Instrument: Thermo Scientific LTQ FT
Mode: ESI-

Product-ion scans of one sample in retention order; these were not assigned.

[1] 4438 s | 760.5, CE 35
249.2 = 4%; 255.1 = 24%; 256.1 = 4%; 275.3 = 11%; 281.3 = 2%; 293.1 = 45%; 294.0 = 5%; 307.1 = 3%; 325.2 = 100%; 326.2 = 14%; 452.3 = 10%; 504.1 = 4%; 690.3 = 4%; 693.0 = 2%; 712.3 = 9%; 713.2 = 6%; 714.3 = 14%; 716.9 = 2%

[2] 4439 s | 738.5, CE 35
279.2 = 100%; 280.2 = 17%; 458.2 = 2%; 476.2 = 14%; 477.3 = 3%; 606.8 = 6%; 608.2 = 2%; 648.8 = 7%; 668.2 = 2%; 691.0 = 3%

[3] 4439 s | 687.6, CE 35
227.1 = 3%; 253.2 = 15%; 255.3 = 5%; 281.1 = 6%; 452.2 = 3%; 641.5 = 100%; 642.5 = 10%

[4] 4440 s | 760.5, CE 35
220.8 = 3%; 249.2 = 6%; 255.2 = 27%; 256.2 = 3%; 275.2 = 9%; 281.2 = 5%; 293.2 = 43%; 294.3 = 6%; 325.1 = 100%; 326.2 = 14%; 452.2 = 12%; 453.2 = 3%; 519.3 = 3%; 522.3 = 2%; 690.4 = 3%; 712.3 = 8%; 713.4 = 3%; 714.4 = 8%

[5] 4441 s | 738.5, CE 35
279.2 = 100%; 280.3 = 15%; 458.2 = 2%; 476.1 = 13%; 477.1 = 3%; 606.9 = 5%; 648.9 = 5%

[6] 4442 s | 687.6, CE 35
227.2 = 3%; 253.2 = 15%; 255.2 = 5%; 281.4 = 5%; 452.2 = 4%; 640.5 = 3%; 641.5 = 100%; 642.6 = 8%

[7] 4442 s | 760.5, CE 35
249.2 = 6%; 255.2 = 30%; 256.2 = 2%; 275.3 = 10%; 281.4 = 2%; 293.0 = 40%; 294.1 = 6%; 307.3 = 3%; 325.1 = 100%; 326.2 = 14%; 452.1 = 12%; 453.1 = 5%; 522.2 = 2%; 690.3 = 4%; 692.3 = 2%; 712.4 = 10%; 713.4 = 7%; 714.4 = 7%

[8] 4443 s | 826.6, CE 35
756.3 = 8%; 757.4 = 2%; 764.4 = 8%; 766.3 = 100%; 767.3 = 18%; 778.1 = 4%; 779.4 = 4%; 780.2 = 6%; 781.3 = 3%

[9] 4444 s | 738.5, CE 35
279.2 = 100%; 280.2 = 17%; 476.2 = 16%; 477.2 = 4%; 606.8 = 3%; 648.8 = 3%; 690.9 = 2%

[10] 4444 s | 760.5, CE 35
249.2 = 5%; 255.3 = 25%; 256.2 = 4%; 275.2 = 9%; 281.2 = 3%; 293.1 = 35%; 294.1 = 7%; 325.1 = 100%; 326.1 = 15%; 452.3 = 12%; 453.3 = 4%; 519.2 = 3%; 522.3 = 4%; 690.4 = 4%; 712.5 = 7%; 713.5 = 6%; 714.4 = 8%; 740.4 = 2%

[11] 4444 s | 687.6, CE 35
227.2 = 2%; 253.2 = 14%; 255.3 = 5%; 281.3 = 5%; 452.3 = 4%; 641.5 = 100%; 642.5 = 8%

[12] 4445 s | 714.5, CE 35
253.2 = 24%; 254.3 = 4%; 255.3 = 44%; 256.3 = 7%; 267.2 = 8%; 277.2 = 53%; 278.2 = 16%; 279.2 = 100%; 280.2 = 16%; 281.2 = 10%; 452.1 = 25%; 453.2 = 5%; 534.4 = 4%; 645.7 = 5%; 666.8 = 3%; 668.4 = 6%; 669.4 = 4%; 699.6 = 5%
